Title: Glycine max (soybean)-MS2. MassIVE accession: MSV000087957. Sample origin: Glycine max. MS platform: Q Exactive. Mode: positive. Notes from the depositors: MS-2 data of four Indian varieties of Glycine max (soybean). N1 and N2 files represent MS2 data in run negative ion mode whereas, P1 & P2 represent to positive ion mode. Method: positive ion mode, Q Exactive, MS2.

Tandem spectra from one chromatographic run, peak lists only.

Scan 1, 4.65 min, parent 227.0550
{"peaks": [[203.938, 1.00], [91.058, 0.67], [77.042, 0.61], [208.944, 0.50], [93.037, 0.50], [70.066, 0.44], [167.070, 0.37], [176.981, 0.30], [75.027, 0.29], [142.086, 0.27], [186.965, 0.26], [84.045, 0.26], [84.081, 0.25], [69.070, 0.24], [185.928, 0.23], [79.021, 0.20], [73.047, 0.19], [105.073, 0.18], [200.981, 0.18], [174.985, 0.18], [220.906, 0.18], [61.011, 0.17], [59.032, 0.15], [211.143, 0.15], [72.081, 0.15], [140.076, 0.15], [198.985, 0.15], [55.019, 0.14], [56.965, 0.14], [116.071, 0.09], [85.029, 0.09], [121.065, 0.09], [97.101, 0.08], [210.040, 0.08], [184.969, 0.08], [98.060, 0.08]]}

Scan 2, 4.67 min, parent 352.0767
{"peaks": [[191.039, 1.00], [272.065, 0.88], [242.054, 0.67], [200.044, 0.54], [85.029, 0.40], [182.033, 0.34], [233.026, 0.32], [73.029, 0.30], [155.029, 0.28], [219.018, 0.28], [143.010, 0.26], [190.144, 0.26], [127.039, 0.25], [70.066, 0.23], [170.033, 0.22], [69.034, 0.21], [227.050, 0.21], [263.060, 0.20], [97.029, 0.20], [136.076, 0.19], [121.029, 0.19], [84.045, 0.18], [261.029, 0.17], [146.023, 0.16], [110.072, 0.09], [206.129, 0.09], [212.044, 0.09], [254.111, 0.09], [321.048, 0.09], [161.028, 0.09], [144.139, 0.08], [177.008, 0.08], [91.039, 0.08], [158.997, 0.08], [156.065, 0.08], [231.017, 0.07]]}

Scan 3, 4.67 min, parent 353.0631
{"peaks": [[337.053, 1.00], [191.039, 0.26], [272.065, 0.26], [242.055, 0.19], [200.044, 0.18], [85.029, 0.15], [182.033, 0.15], [127.039, 0.13], [175.001, 0.13], [73.029, 0.12], [233.027, 0.10], [97.029, 0.08], [185.042, 0.08], [69.034, 0.08], [190.144, 0.07], [143.010, 0.07], [170.034, 0.07], [155.028, 0.07], [263.060, 0.06], [70.066, 0.06], [219.017, 0.06], [227.049, 0.06], [156.065, 0.06], [193.010, 0.06], [206.129, 0.06], [161.027, 0.06], [201.008, 0.06], [261.026, 0.05], [136.062, 0.05], [158.996, 0.05], [144.139, 0.04], [136.076, 0.03], [321.050, 0.03], [163.039, 0.03], [173.092, 0.03], [209.049, 0.02]]}

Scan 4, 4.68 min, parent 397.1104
{"peaks": [[233.027, 1.00], [163.039, 0.89], [136.076, 0.87], [86.097, 0.50], [70.066, 0.50], [235.058, 0.49], [254.161, 0.41], [144.102, 0.40], [247.018, 0.34], [213.123, 0.19], [237.072, 0.17], [381.114, 0.15], [84.045, 0.13], [157.098, 0.13], [126.055, 0.13], [234.029, 0.13], [378.871, 0.12], [278.114, 0.11], [90.055, 0.11], [121.028, 0.10], [164.042, 0.10], [250.094, 0.09], [97.029, 0.09], [85.029, 0.09], [148.940, 0.09], [173.012, 0.09], [102.056, 0.08], [69.071, 0.08], [102.869, 0.08], [100.099, 0.08]]}

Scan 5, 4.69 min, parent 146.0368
{"peaks": [[122.019, 1.00], [72.081, 0.53], [99.044, 0.29], [124.015, 0.18], [112.112, 0.14], [129.139, 0.09], [71.050, 0.09], [85.029, 0.08], [97.008, 0.08], [127.039, 0.08], [121.966, 0.06], [119.049, 0.06], [98.060, 0.06], [84.081, 0.05], [84.960, 0.05], [84.045, 0.05], [58.066, 0.05], [128.951, 0.04], [75.092, 0.04], [123.965, 0.04], [144.065, 0.04], [81.034, 0.04], [56.965, 0.04], [69.034, 0.03], [144.048, 0.03], [144.102, 0.03], [104.009, 0.03], [97.029, 0.02], [91.055, 0.02], [142.025, 0.02], [118.968, 0.02], [73.085, 0.02], [123.023, 0.02], [130.086, 0.02], [55.935, 0.02], [85.040, 0.02]]}

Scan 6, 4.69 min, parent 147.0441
{"peaks": [[72.081, 1.00], [122.019, 0.99], [124.015, 0.45], [121.029, 0.35], [112.112, 0.28], [99.044, 0.27], [147.044, 0.21], [129.139, 0.19], [84.045, 0.18], [119.049, 0.14], [97.008, 0.14], [84.081, 0.13], [71.050, 0.11], [85.029, 0.10], [128.951, 0.09], [56.966, 0.08], [75.092, 0.08], [123.965, 0.08], [58.066, 0.07], [145.050, 0.07], [130.050, 0.07], [127.039, 0.07], [121.966, 0.07], [118.968, 0.06], [145.035, 0.06], [91.055, 0.06], [123.023, 0.06], [102.055, 0.06], [73.085, 0.05], [107.951, 0.05], [142.025, 0.05], [81.034, 0.04], [125.961, 0.04], [69.034, 0.04], [98.976, 0.04], [100.048, 0.04]]}

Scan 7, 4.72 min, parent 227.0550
{"peaks": [[203.938, 1.00], [91.058, 0.67], [77.042, 0.65], [208.943, 0.58], [93.037, 0.50], [70.066, 0.36], [176.981, 0.34], [84.045, 0.27], [186.965, 0.26], [69.070, 0.22], [139.039, 0.21], [84.081, 0.21], [174.985, 0.21], [146.996, 0.21], [185.928, 0.20], [167.070, 0.19], [211.144, 0.19], [142.086, 0.19], [73.047, 0.19], [61.011, 0.17], [75.027, 0.17], [182.044, 0.17], [184.969, 0.16], [85.029, 0.16], [194.991, 0.15], [165.006, 0.15], [79.021, 0.15], [97.029, 0.15], [105.073, 0.15], [161.046, 0.09], [72.081, 0.09], [154.050, 0.09], [56.965, 0.08], [198.985, 0.08], [83.086, 0.08], [59.032, 0.08]]}

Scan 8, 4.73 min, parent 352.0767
{"peaks": [[272.065, 1.00], [191.038, 0.96], [182.033, 0.66], [242.054, 0.54], [200.044, 0.53], [233.027, 0.53], [73.029, 0.52], [85.029, 0.40], [84.045, 0.36], [155.028, 0.35], [121.028, 0.34], [170.034, 0.31], [219.018, 0.29], [143.010, 0.26], [70.066, 0.25], [161.028, 0.25], [84.081, 0.22], [263.060, 0.22], [233.961, 0.22], [97.029, 0.21], [69.034, 0.20], [130.050, 0.20], [90.056, 0.18], [127.039, 0.18], [206.129, 0.18], [237.027, 0.11], [146.023, 0.11], [227.049, 0.10], [129.102, 0.10], [321.048, 0.10], [158.996, 0.10], [177.007, 0.10], [261.028, 0.10], [213.123, 0.09], [190.144, 0.09], [110.071, 0.09]]}

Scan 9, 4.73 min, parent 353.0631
{"peaks": [[337.052, 1.00], [191.039, 0.36], [272.065, 0.28], [242.054, 0.21], [121.029, 0.20], [200.045, 0.20], [233.027, 0.20], [85.029, 0.19], [73.029, 0.18], [182.033, 0.17], [233.960, 0.14], [175.001, 0.12], [155.028, 0.11], [136.062, 0.11], [97.029, 0.10], [146.023, 0.10], [143.010, 0.10], [185.042, 0.10], [136.076, 0.09], [127.039, 0.09], [227.049, 0.09], [219.018, 0.08], [261.028, 0.07], [70.066, 0.07], [156.065, 0.07], [84.045, 0.07], [69.034, 0.07], [170.033, 0.07], [263.061, 0.06], [206.129, 0.06], [193.011, 0.04], [93.037, 0.04], [158.996, 0.03], [84.081, 0.03], [130.050, 0.03], [231.016, 0.03]]}

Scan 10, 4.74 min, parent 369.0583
{"peaks": [[207.068, 1.00], [127.086, 0.35], [70.066, 0.34], [254.161, 0.33], [136.076, 0.32], [213.123, 0.27], [118.086, 0.21], [121.028, 0.09], [84.045, 0.09], [155.081, 0.09], [189.057, 0.08], [213.005, 0.08], [245.027, 0.08], [193.096, 0.08], [177.055, 0.08], [352.871, 0.08], [112.088, 0.07], [157.108, 0.07], [84.081, 0.07], [85.029, 0.07], [97.029, 0.07], [72.081, 0.06], [110.071, 0.06], [116.071, 0.06], [195.113, 0.06], [130.049, 0.05], [151.039, 0.05], [188.071, 0.05], [310.052, 0.05], [117.885, 0.05], [163.039, 0.05], [173.942, 0.04], [179.033, 0.04], [173.957, 0.04], [71.050, 0.04], [117.972, 0.04]]}

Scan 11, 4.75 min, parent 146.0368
{"peaks": [[122.019, 1.00], [72.081, 0.56], [99.044, 0.26], [124.015, 0.19], [112.112, 0.16], [129.139, 0.12], [85.029, 0.09], [119.049, 0.09], [71.050, 0.09], [127.039, 0.09], [97.008, 0.08], [121.966, 0.06], [84.081, 0.05], [84.960, 0.05], [84.045, 0.04], [58.066, 0.04], [98.061, 0.04], [75.092, 0.04], [128.951, 0.04], [56.966, 0.04], [91.055, 0.04], [81.034, 0.04], [123.964, 0.04], [69.034, 0.03], [97.029, 0.03], [144.102, 0.03], [144.048, 0.03], [123.023, 0.03], [144.065, 0.03], [86.036, 0.03], [136.035, 0.02], [73.085, 0.02], [118.968, 0.02], [104.009, 0.02], [85.040, 0.02], [142.025, 0.02]]}

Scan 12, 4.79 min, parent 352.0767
{"peaks": [[84.045, 1.00], [191.037, 0.81], [200.044, 0.61], [272.065, 0.60], [242.055, 0.58], [233.961, 0.55], [130.050, 0.52], [85.029, 0.48], [136.076, 0.46], [121.028, 0.43], [282.142, 0.41], [233.026, 0.41], [90.055, 0.38], [70.066, 0.37], [170.081, 0.35], [73.029, 0.32], [170.033, 0.31], [142.086, 0.30], [97.029, 0.27], [182.034, 0.27], [127.039, 0.26], [263.060, 0.26], [143.010, 0.25], [188.092, 0.23], [219.018, 0.23], [110.071, 0.21], [227.049, 0.21], [261.028, 0.20], [158.996, 0.19], [161.028, 0.18], [139.015, 0.11], [93.037, 0.11], [190.144, 0.11], [69.034, 0.11], [193.064, 0.10], [254.111, 0.10]]}

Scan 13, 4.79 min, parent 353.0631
{"peaks": [[136.076, 1.00], [337.053, 0.89], [272.065, 0.61], [121.029, 0.59], [233.961, 0.54], [191.038, 0.53], [242.055, 0.46], [85.029, 0.37], [182.033, 0.37], [282.142, 0.35], [200.044, 0.35], [73.029, 0.29], [155.028, 0.20], [219.016, 0.20], [70.066, 0.19], [127.039, 0.19], [259.976, 0.19], [233.026, 0.18], [170.033, 0.18], [136.062, 0.18], [84.045, 0.18], [225.123, 0.17], [97.029, 0.16], [84.081, 0.16], [321.049, 0.15], [263.061, 0.14], [143.010, 0.13], [185.042, 0.08], [158.996, 0.08], [129.102, 0.08], [93.037, 0.08], [190.144, 0.07], [245.982, 0.07], [130.050, 0.07], [279.039, 0.07], [110.071, 0.07]]}

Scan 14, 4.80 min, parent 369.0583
{"peaks": [[207.069, 1.00], [127.087, 0.24], [70.066, 0.24], [189.058, 0.22], [254.161, 0.22], [136.076, 0.18], [85.029, 0.15], [213.123, 0.14], [84.045, 0.14], [323.059, 0.08], [155.081, 0.08], [245.030, 0.07], [121.028, 0.06], [127.039, 0.06], [208.072, 0.06], [157.109, 0.06], [84.081, 0.06], [156.077, 0.06], [90.056, 0.06], [110.072, 0.05], [97.029, 0.05], [118.086, 0.05], [263.040, 0.04], [69.034, 0.04], [206.102, 0.04], [231.035, 0.04], [72.081, 0.04], [111.027, 0.04], [352.869, 0.04], [185.028, 0.04], [214.244, 0.04], [112.087, 0.04], [213.006, 0.04], [181.049, 0.04], [285.180, 0.04], [183.014, 0.04]]}

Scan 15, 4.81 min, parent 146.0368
{"peaks": [[122.019, 1.00], [72.081, 0.62], [99.044, 0.24], [124.015, 0.20], [112.112, 0.16], [85.029, 0.12], [129.139, 0.11], [119.049, 0.10], [71.050, 0.10], [97.008, 0.08], [127.039, 0.07], [121.966, 0.07], [84.081, 0.06], [84.960, 0.05], [75.092, 0.05], [58.066, 0.05], [84.045, 0.04], [123.964, 0.04], [91.055, 0.04], [56.965, 0.04], [69.034, 0.03], [128.951, 0.03], [144.048, 0.03], [81.034, 0.03], [97.029, 0.03], [104.009, 0.03], [85.040, 0.03], [144.102, 0.03], [86.036, 0.03], [73.085, 0.02], [123.023, 0.02], [98.060, 0.02], [136.035, 0.02], [142.026, 0.02], [144.065, 0.02], [118.968, 0.02]]}

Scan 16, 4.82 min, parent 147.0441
{"peaks": [[72.081, 1.00], [122.019, 0.82], [124.015, 0.36], [121.029, 0.30], [147.044, 0.27], [112.112, 0.26], [99.044, 0.20], [119.049, 0.16], [129.139, 0.14], [85.029, 0.12], [84.045, 0.12], [97.008, 0.11], [84.081, 0.11], [71.050, 0.10], [75.092, 0.09], [128.951, 0.07], [91.055, 0.06], [123.965, 0.06], [130.050, 0.06], [58.066, 0.05], [102.055, 0.05], [145.049, 0.05], [123.023, 0.05], [56.966, 0.05], [145.036, 0.05], [127.039, 0.05], [121.966, 0.05], [73.085, 0.05], [65.039, 0.04], [118.967, 0.04], [69.034, 0.04], [142.025, 0.04], [130.967, 0.03], [130.086, 0.03], [81.034, 0.03], [85.040, 0.03]]}

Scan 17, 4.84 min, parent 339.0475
{"peaks": [[70.066, 1.00], [84.045, 0.93], [205.047, 0.78], [177.055, 0.69], [191.071, 0.68], [130.050, 0.65], [219.066, 0.57], [181.049, 0.56], [175.119, 0.49], [74.072, 0.45], [84.081, 0.32], [337.095, 0.30], [219.017, 0.30], [231.065, 0.30], [147.044, 0.29], [85.029, 0.28], [303.105, 0.26], [320.900, 0.26], [129.102, 0.22], [271.093, 0.22], [97.065, 0.22], [266.075, 0.21], [237.027, 0.21], [259.060, 0.20], [86.097, 0.20], [136.075, 0.19], [73.029, 0.19], [110.072, 0.18], [243.171, 0.17], [72.081, 0.17], [90.055, 0.17], [116.070, 0.17], [203.072, 0.17], [98.976, 0.16], [229.085, 0.16], [109.028, 0.16]]}

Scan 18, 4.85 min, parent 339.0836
{"peaks": [[84.045, 1.00], [70.066, 0.74], [205.047, 0.62], [84.081, 0.62], [191.071, 0.62], [130.050, 0.58], [219.065, 0.58], [181.049, 0.57], [177.055, 0.56], [271.093, 0.56], [281.044, 0.53], [266.076, 0.52], [136.075, 0.51], [320.899, 0.34], [175.119, 0.32], [90.056, 0.31], [229.085, 0.30], [219.018, 0.28], [243.170, 0.26], [74.072, 0.25], [85.029, 0.24], [147.044, 0.24], [97.029, 0.23], [231.065, 0.23], [225.087, 0.22], [158.996, 0.21], [303.105, 0.21], [86.097, 0.21], [156.065, 0.21], [97.065, 0.20], [237.028, 0.20], [110.072, 0.20], [69.034, 0.19], [116.071, 0.18], [136.040, 0.16], [315.035, 0.16]]}

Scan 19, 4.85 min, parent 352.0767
{"peaks": [[190.144, 1.00], [272.065, 0.59], [191.038, 0.58], [144.138, 0.52], [136.076, 0.46], [84.045, 0.43], [182.033, 0.42], [85.029, 0.37], [242.054, 0.36], [70.066, 0.36], [200.044, 0.34], [323.100, 0.28], [305.089, 0.28], [213.123, 0.27], [73.029, 0.25], [219.017, 0.25], [142.086, 0.23], [282.142, 0.21], [130.050, 0.21], [84.081, 0.20], [127.039, 0.19], [69.034, 0.19], [90.055, 0.18], [110.071, 0.17], [121.029, 0.17], [233.026, 0.16], [158.996, 0.15], [186.022, 0.15], [233.961, 0.14], [170.081, 0.14], [146.024, 0.13], [237.028, 0.09], [235.118, 0.09], [263.060, 0.09], [269.059, 0.09], [97.029, 0.08]]}

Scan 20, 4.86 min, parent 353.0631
{"peaks": [[136.076, 1.00], [190.144, 0.83], [337.053, 0.62], [191.039, 0.55], [272.065, 0.54], [144.138, 0.47], [85.029, 0.46], [182.033, 0.34], [121.029, 0.33], [200.044, 0.32], [242.054, 0.31], [282.142, 0.30], [233.961, 0.29], [73.029, 0.29], [127.039, 0.25], [84.045, 0.24], [170.034, 0.21], [155.028, 0.21], [219.017, 0.18], [97.029, 0.18], [263.060, 0.17], [69.034, 0.16], [70.066, 0.16], [136.062, 0.15], [261.028, 0.14], [84.081, 0.14], [146.022, 0.13], [237.027, 0.08], [233.026, 0.08], [321.051, 0.08], [181.049, 0.07], [172.133, 0.07], [251.971, 0.07], [91.039, 0.07], [248.990, 0.07], [191.146, 0.07]]}

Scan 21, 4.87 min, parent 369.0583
{"peaks": [[207.069, 1.00], [136.076, 0.59], [70.066, 0.56], [254.162, 0.56], [203.052, 0.55], [213.124, 0.46], [189.058, 0.45], [127.087, 0.44], [84.045, 0.36], [208.072, 0.30], [181.050, 0.30], [118.086, 0.26], [155.081, 0.26], [85.029, 0.25], [157.108, 0.23], [188.092, 0.14], [237.028, 0.14], [352.869, 0.13], [90.056, 0.12], [84.081, 0.11], [112.087, 0.10], [171.046, 0.10], [177.054, 0.09], [121.029, 0.09], [72.081, 0.09], [206.102, 0.08], [275.039, 0.08], [245.028, 0.08], [352.196, 0.08], [130.050, 0.08], [350.873, 0.08], [219.017, 0.08], [129.102, 0.08], [110.072, 0.07], [69.034, 0.07], [101.060, 0.07]]}

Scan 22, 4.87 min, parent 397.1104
{"peaks": [[191.048, 1.00], [144.066, 0.57], [152.020, 0.30], [70.066, 0.29], [223.013, 0.24], [181.049, 0.24], [136.076, 0.22], [233.026, 0.19], [126.055, 0.19], [74.006, 0.18], [157.097, 0.16], [163.039, 0.15], [205.001, 0.14], [84.045, 0.13], [269.063, 0.09], [97.029, 0.09], [213.124, 0.08], [234.123, 0.08], [234.074, 0.07], [165.006, 0.07], [130.050, 0.07], [144.102, 0.06], [136.062, 0.06], [378.871, 0.06], [254.161, 0.06], [185.092, 0.06], [120.044, 0.06], [110.071, 0.06], [84.081, 0.06], [90.055, 0.05], [145.061, 0.05], [147.042, 0.04], [129.102, 0.04], [86.097, 0.04], [102.056, 0.04], [317.920, 0.04]]}

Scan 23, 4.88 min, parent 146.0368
{"peaks": [[122.019, 1.00], [72.081, 0.64], [99.044, 0.23], [124.015, 0.18], [112.112, 0.17], [129.139, 0.11], [119.049, 0.09], [85.029, 0.08], [71.050, 0.08], [127.039, 0.07], [97.008, 0.07], [121.966, 0.05], [75.092, 0.05], [84.081, 0.05], [84.960, 0.05], [58.066, 0.04], [123.964, 0.04], [128.951, 0.03], [81.034, 0.03], [84.045, 0.03], [56.965, 0.03], [69.034, 0.03], [144.102, 0.03], [73.085, 0.03], [91.055, 0.03], [144.047, 0.03], [142.026, 0.03], [123.023, 0.03], [104.009, 0.03], [86.036, 0.03], [98.060, 0.02], [97.029, 0.02], [85.040, 0.02], [136.035, 0.02], [144.065, 0.02], [128.050, 0.02]]}

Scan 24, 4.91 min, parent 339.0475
{"peaks": [[84.045, 1.00], [84.081, 0.82], [70.066, 0.76], [136.076, 0.63], [151.039, 0.63], [320.899, 0.57], [181.050, 0.55], [85.029, 0.50], [219.064, 0.45], [130.050, 0.43], [147.044, 0.29], [243.171, 0.28], [271.092, 0.27], [175.119, 0.27], [191.070, 0.27], [231.065, 0.25], [97.065, 0.24], [177.055, 0.22], [319.063, 0.21], [74.072, 0.21], [129.102, 0.21], [72.081, 0.19], [237.030, 0.19], [233.043, 0.18], [289.049, 0.18], [303.105, 0.17], [90.055, 0.17], [205.048, 0.16], [158.997, 0.15], [177.007, 0.15], [55.019, 0.14], [315.033, 0.14], [247.017, 0.13], [60.045, 0.13], [210.024, 0.13], [81.034, 0.12]]}

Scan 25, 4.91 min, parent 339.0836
{"peaks": [[84.081, 1.00], [84.045, 0.91], [181.049, 0.81], [70.066, 0.81], [151.039, 0.63], [177.054, 0.57], [85.029, 0.52], [72.081, 0.49], [271.091, 0.46], [175.119, 0.31], [136.076, 0.31], [147.044, 0.31], [205.047, 0.29], [130.050, 0.27], [243.169, 0.26], [320.899, 0.25], [129.102, 0.24], [219.018, 0.24], [97.029, 0.20], [267.002, 0.20], [110.072, 0.19], [219.065, 0.18], [74.072, 0.18], [289.049, 0.17], [319.064, 0.17], [102.055, 0.17], [215.070, 0.17], [229.084, 0.16], [281.045, 0.16], [178.047, 0.15], [255.066, 0.15], [189.006, 0.14], [157.108, 0.14], [98.976, 0.14], [97.065, 0.14], [211.104, 0.14]]}

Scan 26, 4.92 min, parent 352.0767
{"peaks": [[190.143, 1.00], [213.123, 0.99], [70.066, 0.75], [186.022, 0.64], [191.038, 0.55], [272.065, 0.52], [144.138, 0.51], [219.017, 0.49], [85.029, 0.48], [237.027, 0.47], [235.118, 0.46], [242.055, 0.45], [110.072, 0.44], [151.039, 0.44], [269.058, 0.44], [287.070, 0.39], [136.075, 0.37], [127.039, 0.37], [84.045, 0.35], [158.996, 0.34], [282.141, 0.33], [305.087, 0.33], [158.027, 0.32], [130.050, 0.31], [350.136, 0.30], [182.033, 0.29], [200.044, 0.27], [315.064, 0.27], [73.029, 0.26], [146.060, 0.26], [241.064, 0.25], [116.070, 0.25], [323.101, 0.25], [142.032, 0.24], [177.007, 0.23], [102.055, 0.23]]}

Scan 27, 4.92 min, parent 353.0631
{"peaks": [[337.052, 1.00], [163.039, 0.78], [190.144, 0.61], [136.062, 0.50], [191.039, 0.50], [136.076, 0.48], [272.065, 0.45], [85.029, 0.40], [351.108, 0.39], [144.138, 0.39], [151.039, 0.29], [70.066, 0.27], [200.045, 0.25], [262.155, 0.24], [146.060, 0.23], [73.029, 0.23], [69.034, 0.22], [181.049, 0.22], [186.022, 0.21], [219.018, 0.19], [182.034, 0.19], [84.045, 0.18], [237.029, 0.17], [233.961, 0.17], [158.996, 0.17], [127.039, 0.17], [282.142, 0.16], [97.029, 0.15], [242.054, 0.14], [141.066, 0.10], [121.029, 0.10], [130.050, 0.10], [261.028, 0.10], [267.002, 0.10], [269.058, 0.09], [305.089, 0.09]]}

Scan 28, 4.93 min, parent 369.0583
{"peaks": [[136.076, 1.00], [203.053, 0.35], [70.066, 0.23], [207.068, 0.19], [213.123, 0.17], [254.161, 0.16], [84.045, 0.15], [151.039, 0.14], [127.087, 0.12], [219.018, 0.10], [157.108, 0.10], [189.057, 0.09], [163.039, 0.09], [112.087, 0.08], [110.072, 0.08], [146.060, 0.08], [237.028, 0.08], [137.079, 0.07], [181.050, 0.07], [137.023, 0.05], [72.081, 0.05], [352.196, 0.04], [208.073, 0.04], [195.113, 0.03], [155.081, 0.03], [367.104, 0.03], [188.092, 0.03], [130.050, 0.03], [90.055, 0.03], [84.081, 0.03], [237.134, 0.03], [239.102, 0.03], [143.001, 0.03], [272.170, 0.03], [222.075, 0.03], [352.871, 0.03]]}

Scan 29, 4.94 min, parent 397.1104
{"peaks": [[233.027, 1.00], [163.039, 0.82], [120.044, 0.54], [191.048, 0.41], [247.019, 0.32], [151.039, 0.29], [70.066, 0.29], [181.049, 0.29], [261.029, 0.27], [243.017, 0.26], [164.042, 0.20], [234.030, 0.20], [144.065, 0.18], [205.003, 0.17], [136.075, 0.17], [110.071, 0.14], [223.014, 0.13], [85.029, 0.13], [259.017, 0.12], [157.097, 0.12], [136.062, 0.08], [152.020, 0.07], [84.081, 0.07], [84.045, 0.07], [158.996, 0.07], [126.055, 0.07], [265.028, 0.07], [250.094, 0.07], [130.050, 0.07], [174.992, 0.07], [185.021, 0.06], [267.002, 0.06], [146.061, 0.06], [213.124, 0.06], [102.055, 0.06], [97.029, 0.06]]}

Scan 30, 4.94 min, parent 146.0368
{"peaks": [[122.019, 1.00], [72.081, 0.67], [128.050, 0.27], [99.044, 0.21], [124.015, 0.20], [112.112, 0.18], [129.139, 0.13], [118.065, 0.12], [71.050, 0.08], [85.029, 0.08], [97.008, 0.07], [119.049, 0.07], [127.039, 0.06], [84.081, 0.06], [91.055, 0.05], [75.092, 0.05], [121.966, 0.05], [84.045, 0.05], [84.960, 0.05], [58.066, 0.04], [117.034, 0.04], [123.965, 0.04], [69.034, 0.04], [73.085, 0.03], [128.951, 0.03], [81.034, 0.03], [123.023, 0.03], [89.039, 0.03], [144.102, 0.03], [78.998, 0.03], [56.965, 0.03], [104.009, 0.03], [129.053, 0.02], [97.029, 0.02], [144.066, 0.02], [118.968, 0.02]]}
